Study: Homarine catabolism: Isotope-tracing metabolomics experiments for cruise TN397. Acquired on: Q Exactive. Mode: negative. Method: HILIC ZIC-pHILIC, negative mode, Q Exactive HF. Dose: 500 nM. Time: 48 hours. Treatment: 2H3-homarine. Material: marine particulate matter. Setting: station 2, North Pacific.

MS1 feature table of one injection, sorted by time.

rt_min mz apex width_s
2.93 146.046 7.0e4 21
2.93 94.004 6.8e4 7
2.93 311.169 6.2e4 15
2.93 227.105 6.1e4 9
2.95 84.019 2.0e5 6
2.95 98.035 1.2e5 5
2.95 123.019 7.8e4 22
2.95 125.071 7.0e4 55
2.95 96.019 5.2e4 14
2.95 101.034 5.2e4 48
2.98 127.039 1.7e5 19
3.00 61.017 5.1e5 10
3.00 131.043 5.3e4 38
3.01 99.044 5.8e4 28
3.03 73.016 1.4e5 24
3.03 126.041 7.5e4 29
3.03 251.104 6.8e4 30
3.04 304.079 9.8e4 38
3.04 126.038 8.2e4 24
3.04 227.202 5.1e4 19
3.06 241.083 1.6e5 37
3.06 191.093 7.9e4 34
3.06 288.157 5.0e4 6
3.07 137.035 2.8e5 13
3.07 76.003 1.6e5 17
3.07 94.040 1.1e5 28
3.07 115.029 9.9e4 5
3.07 137.046 9.2e4 50
3.07 213.089 9.2e4 13
3.07 187.073 8.5e4 24
3.07 117.019 8.2e4 23
3.07 112.051 7.9e4 33
3.07 110.024 7.2e4 20
3.07 473.283 6.8e4 17
3.07 96.044 6.4e4 30
3.07 179.057 5.8e4 15
3.07 222.970 5.5e4 33
3.07 237.089 5.4e4 6
3.07 178.062 5.3e4 19
3.07 289.093 5.3e4 20
3.07 193.073 5.3e4 8
3.07 159.030 5.3e4 15
3.07 176.082 5.1e4 8
3.09 122.035 4.2e5 62
3.09 95.975 8.1e4 86
3.09 147.030 7.6e4 37
3.09 201.089 7.0e4 13
3.09 176.057 7.0e4 21
3.09 99.008 6.7e4 15
3.09 143.035 6.1e4 45
3.09 96.984 5.1e4 10
3.10 127.047 7.8e4 29
3.12 192.913 9.4e4 12
3.12 194.910 5.5e4 9
3.13 93.045 1.4e5 19
3.15 196.062 8.6e4 35
3.15 189.089 6.7e4 14
3.16 61.037 9.3e4 10
3.16 221.093 6.5e4 18
3.18 61.027 9.7e4 5
3.18 117.055 7.4e4 12
3.19 133.059 1.1e5 29
3.19 68.024 6.2e4 19
3.19 110.071 5.4e4 21
3.21 160.972 5.8e4 8
3.21 79.956 5.2e4 10
3.22 166.062 9.4e4 7
3.24 110.975 2.1e5 16
3.24 128.034 7.5e4 40
3.24 357.062 5.0e4 17
3.25 178.026 1.1e5 16
3.25 258.146 9.7e4 37
3.25 115.003 5.0e4 16
3.27 138.030 9.8e4 32
3.27 119.035 8.5e4 17
3.27 188.057 7.9e4 35
3.27 85.040 7.0e4 35
3.27 99.055 6.1e4 15
3.27 110.024 6.0e4 38
3.29 148.051 4.5e5 22
3.29 135.055 1.4e5 19
3.29 149.082 9.4e4 26
3.29 143.070 9.4e4 24
3.29 123.027 9.0e4 12
3.29 84.044 8.9e4 46
3.29 146.046 8.2e4 11
3.29 171.138 6.5e4 62
3.29 137.071 5.4e4 14
3.29 93.020 5.2e4 24
3.29 151.051 5.0e4 7
3.30 217.119 1.8e5 39
3.30 213.089 1.1e5 24
3.30 61.027 1.0e5 18
3.30 176.082 6.4e4 22
3.30 158.035 5.3e4 9
3.30 215.009 5.3e4 8
3.32 82.953 4.7e5 12
3.32 135.067 2.6e5 17
3.32 198.078 1.7e5 19
3.32 204.089 1.1e5 6
